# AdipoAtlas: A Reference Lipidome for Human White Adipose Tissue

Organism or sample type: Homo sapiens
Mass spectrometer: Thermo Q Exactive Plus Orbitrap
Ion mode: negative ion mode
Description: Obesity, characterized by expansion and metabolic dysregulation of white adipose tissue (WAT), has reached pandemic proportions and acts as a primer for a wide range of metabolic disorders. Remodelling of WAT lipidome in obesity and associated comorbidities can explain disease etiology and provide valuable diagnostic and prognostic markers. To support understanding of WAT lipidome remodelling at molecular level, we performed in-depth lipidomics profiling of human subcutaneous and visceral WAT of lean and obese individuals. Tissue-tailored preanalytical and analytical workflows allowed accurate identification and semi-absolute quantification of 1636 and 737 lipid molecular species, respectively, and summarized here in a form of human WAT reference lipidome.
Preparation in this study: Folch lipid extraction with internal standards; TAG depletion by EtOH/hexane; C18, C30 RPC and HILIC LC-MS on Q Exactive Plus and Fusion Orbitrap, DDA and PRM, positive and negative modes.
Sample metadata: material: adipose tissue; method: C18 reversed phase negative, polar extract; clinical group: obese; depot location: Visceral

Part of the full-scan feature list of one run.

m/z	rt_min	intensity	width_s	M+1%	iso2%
298.887	11.69	5.1e4	88	-	-
402.885	11.70	5.9e4	105	-	-
446.906	11.71	6.1e5	107	-	-
442.894	11.71	1.7e5	107	-	-
216.937	11.71	6.9e4	84	-	-
432.865	11.71	4.0e4	93	-	-
504.864	11.71	1.4e5	105	-	-
394.892	11.71	9.2e4	109	-	-
295.954	11.71	5.0e4	66	-	-
666.842	11.77	5.1e4	91	-	-
582.881	11.78	3.1e5	104	-	-
514.893	11.79	4.9e5	105	11	5
644.851	11.79	1.2e5	88	-	-
288.936	11.79	1.2e5	107	-	-
430.928	11.79	1.2e5	105	-	-
656.885	11.79	1.0e5	59	-	-
530.867	11.79	8.2e4	105	-	-
640.839	11.79	6.3e4	95	-	-
259.934	11.79	6.1e4	112	-	-
444.891	11.79	6.1e4	107	-	-
316.887	11.80	1.0e5	258	-	-
452.862	11.80	8.8e4	108	-	-
598.855	11.80	7.7e4	91	-	-
712.839	11.80	7.6e4	78	-	-
566.903	11.80	6.5e4	86	-	-
380.863	11.80	4.6e4	112	-	-
492.899	11.81	8.5e4	87	19	-
376.903	11.81	7.8e4	109	-	-
216.937	11.81	5.8e4	10	-	-
724.872	11.81	5.3e4	30	-	-
780.826	11.81	4.7e4	53	-	-
634.890	11.81	4.4e4	49	-	-
490.394	11.82	2.5e5	11	-	-
508.876	11.82	2.2e5	104	-	-
472.383	11.82	1.1e5	10	26	-
384.875	11.82	9.6e4	161	-	-
786.843	11.82	6.2e4	46	-	-
628.874	11.82	5.1e4	47	-	-
396.891	11.83	6.3e4	106	-	-
594.854	11.83	4.5e4	43	-	-
472.379	11.83	4.4e4	12	-	-
586.378	11.84	1.5e5	10	46	-
469.913	11.85	4.3e4	88	-	-
489.391	11.86	7.9e5	12	-	-
913.583	11.86	3.7e5	9	55	-
426.395	11.86	3.0e5	10	30	-
498.397	11.86	2.5e5	12	31	5
542.364	11.86	1.1e5	11	29	-
458.879	11.86	8.7e4	150	-	-
571.318	11.86	7.1e4	12	-	-
516.426	11.86	4.4e4	10	-	-
650.868	11.87	1.8e5	89	13	-
497.401	11.87	6.9e4	11	-	-
646.857	11.87	5.1e4	89	-	-
656.825	11.87	4.3e4	90	-	-
498.916	11.88	8.6e4	93	-	-
447.909	11.88	5.2e4	107	-	-
576.864	11.89	1.7e5	95	13	-
540.388	11.89	1.4e5	11	30	-
718.856	11.89	1.2e5	39	-	-
472.386	11.89	1.0e5	8	-	-
356.924	11.89	8.0e4	106	-	-
526.867	11.89	6.7e4	108	-	-
560.886	11.89	6.3e4	87	-	-
512.878	11.89	5.1e4	92	-	-
561.289	11.90	6.3e4	13	-	-
472.419	11.91	7.4e4	6	-	-
588.837	11.91	5.9e4	95	-	-
134.866	11.92	6.9e5	8	-	-
708.826	11.92	4.1e4	80	-	-
520.910	11.93	3.5e5	105	-	-
604.872	11.93	6.0e4	95	-	-
310.931	11.95	9.0e5	102	-	-
327.921	11.95	5.2e4	108	-	-
583.884	11.95	4.1e4	30	-	-
304.914	11.96	2.4e5	110	-	-
436.877	11.96	1.4e5	106	-	-
578.869	11.96	8.6e4	104	-	-
520.849	11.96	7.1e4	107	-	-
588.898	11.96	2.0e5	103	-	-
493.336	12.01	1.0e5	11	38	-
216.937	12.01	6.6e4	5	-	-
228.903	12.01	5.3e4	109	-	-
370.887	12.02	7.9e4	105	-	-
762.540	12.02	4.9e4	16	-	-
510.881	12.03	1.4e5	106	-	-
915.599	12.06	4.7e5	8	53	22
216.937	12.06	6.4e4	7	-	-
951.576	12.07	1.3e5	8	57	33
170.833	12.07	4.4e4	13	-	-
978.595	12.07	4.0e4	10	58	-
961.605	12.08	2.4e5	9	68	20
516.427	12.22	2.0e5	9	34	-
482.213	12.22	6.5e4	13	21	-
550.200	12.22	6.5e4	13	-	-
505.332	12.22	5.4e4	10	48	-
549.197	12.22	4.7e4	14	-	-
160.974	12.22	4.6e4	16	-	-
284.267	12.23	2.6e5	12	17	-
283.264	12.24	2.1e5	12	-	-
309.280	12.24	1.3e5	10	22	-
506.398	12.24	8.9e4	9	36	35
413.222	12.24	4.3e4	12	-	-
351.252	12.24	4.3e4	10	-	-
352.255	12.25	5.6e4	10	-	-
414.225	12.25	5.5e4	12	-	-
204.124	12.25	4.3e4	18	-	-
156.981	12.27	7.5e4	20	-	-
466.235	12.28	5.7e4	12	-	-
159.939	12.28	5.3e4	16	-	-
618.188	12.28	6.9e4	16	28	-
481.209	12.28	4.5e4	14	-	-
100.905	12.31	2.1e5	190	-	-
413.196	12.31	5.2e4	16	-	-
418.247	12.31	4.3e4	11	-	-
686.175	12.31	4.2e4	14	29	-
617.184	12.32	5.1e4	15	-	-
158.977	12.37	9.0e5	4	-	-
158.975	12.41	8.2e5	5	-	-
955.594	12.53	1.5e5	8	49	-
712.839	12.53	6.9e4	23	-	-
850.553	12.53	5.9e4	9	50	-
453.926	12.53	5.1e4	35	-	-
298.887	12.54	5.5e4	29	-	-
158.978	12.55	6.8e5	12	-	-
234.761	12.55	9.6e4	26	-	-
486.416	12.57	6.4e4	10	-	-
356.924	12.57	6.1e4	32	-	-
372.901	12.58	1.6e5	194	-	-
512.878	12.60	4.7e4	27	-	-
230.766	12.60	1.2e5	26	-	-
572.852	12.60	1.1e5	26	-	-
536.884	12.60	8.6e4	27	-	-
444.891	12.60	6.3e4	28	-	-
170.833	12.60	4.3e4	25	-	-
296.890	12.61	7.8e4	30	-	-
216.937	12.61	6.8e4	24	-	-
510.881	12.62	1.3e5	27	-	-
167.837	12.62	4.9e4	29	-	-
215.868	12.62	4.2e4	23	-	-
786.843	12.63	5.7e4	25	-	-
364.878	12.63	4.6e4	25	-	-
594.854	12.63	4.2e4	28	-	-
310.931	12.64	8.8e5	16	-	-
142.896	12.64	9.0e4	488	-	-
154.919	12.64	5.4e4	159	-	-
640.839	12.65	6.0e4	25	-	-
566.834	12.66	4.3e4	25	-	-
354.909	12.66	4.1e4	26	-	-
957.610	12.67	1.6e5	9	63	23
232.764	12.67	1.3e5	26	-	-
718.856	12.67	8.9e4	27	20	-
438.874	12.67	5.8e4	26	-	-
780.826	12.67	4.3e4	22	-	-
708.826	12.67	4.0e4	26	-	-
588.898	12.67	2.2e5	29	-	-
656.885	12.67	9.1e4	26	-	-
724.873	12.67	4.7e4	23	-	-
169.833	12.67	4.6e4	13	-	-
644.851	12.68	1.0e5	26	-	-
395.908	12.68	5.6e4	27	-	-
396.891	12.68	5.6e4	27	-	-
469.913	12.69	5.2e4	27	-	-
666.842	12.69	4.0e4	27	-	-
578.869	12.72	9.7e4	25	-	-
604.872	12.72	5.7e4	28	-	-
650.868	12.73	1.6e5	26	-	-
166.924	12.73	1.0e5	160	-	-
498.916	12.73	7.5e4	30	-	-
598.855	12.73	6.7e4	22	-	-
588.837	12.73	5.5e4	26	26	-
646.857	12.73	4.8e4	27	-	-
148.950	12.74	6.9e4	33	-	-
158.978	12.77	6.8e5	12	-	-
134.865	12.80	1.2e6	8	-	-
409.311	12.82	6.6e4	13	37	-
827.478	12.84	1.4e5	19	-	-
759.490	12.85	2.9e5	18	-	-
895.465	12.85	7.1e4	19	-	-
178.978	12.87	4.7e5	129	-	-
593.406	12.87	1.5e5	10	36	-
681.474	12.87	4.7e4	14	-	-
963.453	12.87	4.1e4	18	-	-
760.494	12.88	1.2e5	18	30	-
206.973	12.90	4.5e5	118	6	-
804.547	12.91	2.5e5	10	47	-
918.541	12.92	7.2e5	10	44	15
840.524	12.92	3.0e5	12	51	31
986.528	12.92	1.8e5	10	52	18
1054.516	12.92	7.2e4	12	54	-
828.482	12.92	6.5e4	18	-	-
908.512	12.92	6.5e4	12	-	-
631.479	12.92	5.6e4	17	-	-
173.926	12.92	5.6e4	75	-	-
693.510	12.94	1.7e5	16	-	-
1002.493	12.94	4.0e4	11	-	-
867.543	12.97	6.1e4	10	-	-
216.937	13.01	5.2e4	7	-	-
717.519	13.05	5.6e4	12	42	-
333.898	13.06	4.4e4	20	-	-
225.897	13.07	4.1e4	20	-	-
216.937	13.15	6.0e4	24	-	-
824.475	13.30	3.2e5	10	43	-
750.422	13.30	5.9e4	10	50	-
814.446	13.30	5.7e4	11	46	-
740.393	13.30	4.6e4	11	-	-
705.490	13.31	4.7e5	11	40	10
802.478	13.31	2.3e5	11	53	19
642.493	13.31	2.1e5	10	45	12
746.459	13.31	1.5e5	11	44	35
772.462	13.31	4.7e4	9	-	-
818.458	13.31	4.3e4	9	-	-
311.934	13.45	6.4e4	108	-	-
172.958	13.47	7.5e4	6	-	-
216.937	13.53	6.4e4	9	-	-
296.890	13.59	8.5e4	75	-	-
312.875	13.59	5.5e4	75	-	-
232.764	13.62	1.5e5	84	-	-
288.936	13.62	1.2e5	149	-	-
352.912	13.62	8.5e4	75	-	-
438.874	13.63	5.6e4	75	-	-
504.864	13.64	1.5e5	79	-	-
249.964	13.64	8.4e4	195	-	-
462.880	13.64	7.7e4	108	-	-
236.759	13.69	4.1e4	61	-	-
374.906	13.70	2.6e5	105	-	-
308.916	13.70	1.4e5	108	-	-
515.897	13.71	6.5e4	80	-	-
230.900	13.71	4.0e4	38	-	-
508.876	13.72	2.0e5	110	-	-
640.839	13.72	7.0e4	75	-	-
170.833	13.72	5.1e4	52	-	-
500.853	13.72	4.5e4	61	-	-
364.878	13.76	4.6e4	74	-	-
104.954	13.77	1.7e5	108	-	-
230.766	13.80	1.4e5	78	-	-
146.966	13.80	1.3e5	59	-	-
197.963	13.80	8.4e4	76	-	-
364.938	13.80	6.8e4	95	-	-
234.912	13.80	5.5e4	106	-	-
310.931	13.81	9.4e5	198	-	-
384.935	13.81	8.4e5	182	-	-
180.973	13.81	6.7e5	292	-	-
446.906	13.81	6.6e5	111	-	-
582.881	13.81	3.8e5	103	-	-
368.889	13.81	2.2e5	108	-	-
322.904	13.81	1.9e5	107	-	-
234.761	13.81	1.1e5	78	-	-
424.911	13.81	9.1e4	109	-	-
216.937	13.81	7.5e4	46	-	-
298.887	13.81	6.3e4	73	-	-
512.878	13.81	5.6e4	71	-	-
672.859	13.81	4.0e4	26	-	-
404.882	13.81	4.0e4	83	-	-
514.893	13.82	5.5e5	108	-	-
102.957	13.82	4.4e5	179	-	-
440.889	13.82	2.3e5	146	-	-
621.437	13.82	8.1e4	12	-	-
284.925	13.82	5.3e4	56	-	-
594.854	13.82	4.9e4	74	29	-
121.944	13.82	4.1e4	57	-	-
327.921	13.83	4.8e4	96	-	-
129.976	13.85	3.2e5	152	-	-
401.925	13.85	6.4e4	76	-	-
469.913	13.85	5.5e4	79	-	-
531.883	13.85	4.4e4	64	-	-
453.926	13.86	5.8e4	91	-	-
119.947	13.89	9.5e4	86	-	-
306.919	13.91	4.3e5	107	-	-
436.877	13.91	1.7e5	104	-	-
598.855	13.91	8.0e4	98	-	-
432.865	13.91	4.4e4	61	-	-
378.918	13.92	1.1e6	218	-	-
451.292	13.96	1.2e5	32	23	-
379.922	13.96	8.6e4	113	-	-
444.891	13.97	7.1e4	79	-	-
646.856	13.99	6.9e4	76	-	-
265.951	13.99	6.7e4	104	-	-
158.978	14.00	7.0e5	78	-	-
243.953	14.00	4.0e4	54	-	-
302.899	14.01	5.7e4	101	-	-
530.867	14.02	9.6e4	96	-	-
376.903	14.03	9.2e4	105	-	-
167.837	14.03	5.5e4	54	-	-
574.848	14.03	4.4e4	71	-	-
452.923	14.04	6.7e5	109	-	-
576.864	14.04	1.7e5	101	-	-
572.851	14.04	1.1e5	76	-	-
588.837	14.04	7.3e4	72	25	-
189.008	14.04	6.2e4	24	-	-
362.941	14.05	4.3e5	184	13	-
578.869	14.05	1.1e5	96	-	-
468.896	14.05	1.1e5	101	-	-
463.896	14.06	4.7e4	71	-	-
566.903	14.08	7.5e4	103	-	-
228.903	14.09	6.2e4	67	-	-
370.887	14.10	8.8e4	105	-	-
452.862	14.13	8.3e4	101	-	-
259.933	14.13	5.9e4	105	-	-
769.503	14.13	5.9e4	18	59	-
354.909	14.13	4.3e4	66	-	-
521.913	14.14	5.1e4	100	-	-
498.847	14.14	4.2e4	75	-	-
296.951	14.15	5.2e4	94	-	-
317.951	14.16	9.5e4	185	-	-
170.944	14.16	9.1e4	106	-	-
400.909	14.16	8.7e4	109	-	-
238.932	14.17	3.9e5	112	-	-
510.881	14.17	1.6e5	103	-	-
560.886	14.18	6.6e4	102	-	-
506.861	14.20	5.4e4	77	-	-
323.909	14.20	4.0e4	77	-	-
240.929	14.21	1.2e5	110	-	-
332.922	14.21	9.4e4	123	-	-
380.863	14.21	4.9e4	63	-	-
158.978	14.22	6.8e5	4	-	-
333.938	14.22	9.6e4	110	-	-
656.825	14.22	4.8e4	49	-	-
225.897	14.23	4.0e4	54	-	-
295.954	14.28	4.8e4	60	-	-
714.844	14.33	4.0e4	68	-	-
458.879	14.34	9.9e4	101	-	-
498.916	14.34	9.1e4	98	22	-
442.894	14.35	2.1e5	104	-	-
385.939	14.37	6.8e4	87	-	-
628.873	14.37	4.5e4	79	-	-
447.909	14.38	6.3e4	104	-	-
708.826	14.38	5.1e4	71	-	-
545.444	14.38	4.5e4	12	-	-
518.416	14.39	1.0e6	11	-	-
552.444	14.39	1.6e5	10	42	-
518.425	14.39	1.5e5	9	-	-
526.426	14.39	6.8e4	7	-	-
780.826	14.39	5.6e4	29	-	-
854.830	14.39	4.3e4	24	-	-
526.866	14.39	7.2e4	92	-	-
570.474	14.39	4.3e4	9	-	-
662.842	14.39	4.2e4	11	-	-
356.888	14.39	4.0e4	110	-	-
640.425	14.41	1.4e5	10	44	-
430.928	14.41	1.3e5	110	-	-
594.435	14.41	1.2e5	12	-	-
543.438	14.42	8.9e5	12	29	-
100.933	14.42	4.4e5	4	-	-
519.419	14.42	3.0e5	11	18	-
480.441	14.42	2.0e5	10	35	-
724.872	14.42	7.5e4	52	-	-
596.411	14.42	6.9e4	11	35	-
583.884	14.42	4.5e4	82	-	-
625.364	14.42	4.5e4	11	-	-
390.892	14.45	1.4e5	106	-	-
718.855	14.45	1.3e5	74	-	-
551.447	14.45	5.0e4	10	-	-
517.422	14.46	1.1e6	11	-	-
520.910	14.46	4.2e5	106	-	-
136.862	14.46	2.6e5	358	-	-
116.928	14.46	1.9e5	103	-	-
656.885	14.46	1.3e5	80	-	-
644.851	14.46	1.2e5	94	-	-
492.899	14.46	7.9e4	107	-	-
712.839	14.46	7.2e4	94	-	-
634.890	14.46	5.6e4	41	-	-
595.438	14.46	5.2e4	9	-	-
615.336	14.46	4.4e4	12	-	-
588.898	14.46	2.6e5	102	-	-
650.868	14.46	2.1e5	96	-	-
536.884	14.46	9.0e4	103	-	-
520.849	14.46	7.9e4	95	-	-
786.843	14.46	7.2e4	65	-	-
604.872	14.46	6.8e4	94	-	-
216.937	14.46	6.2e4	31	-	-
666.842	14.46	5.4e4	71	-	-
792.860	14.46	4.3e4	15	-	-
318.952	14.46	4.2e4	76	-	-
134.866	14.53	1.2e6	5	-	-
552.463	14.55	1.8e5	10	-	-
1207.766	14.55	9.1e4	8	65	-
794.509	14.55	5.6e4	8	-	-
542.434	14.55	4.6e4	10	-	-
819.518	14.59	5.7e4	13	-	-
693.471	14.60	5.3e4	22	-	-
553.467	14.61	7.3e4	10	-	-
878.585	14.61	4.5e4	11	39	-
720.538	14.62	7.5e5	16	-	-
855.509	14.62	1.7e5	15	48	15
923.497	14.62	8.6e4	14	54	-
709.506	14.62	4.4e4	13	-	-
721.541	14.66	1.8e5	16	-	-
787.522	14.67	3.0e5	15	46	-
991.484	14.67	5.4e4	13	-	-
659.511	14.69	5.6e4	15	-	-
1151.705	14.83	6.9e4	11	72	-
722.498	14.83	5.5e4	18	41	-
813.537	14.84	4.0e5	17	45	-
881.525	14.84	1.9e5	17	53	-
653.515	14.84	1.8e5	9	46	12
949.512	14.84	9.6e4	18	55	15
735.521	14.84	6.1e4	13	40	-
160.976	14.85	1.2e5	651	-	-
875.508	14.85	4.5e4	10	-	-
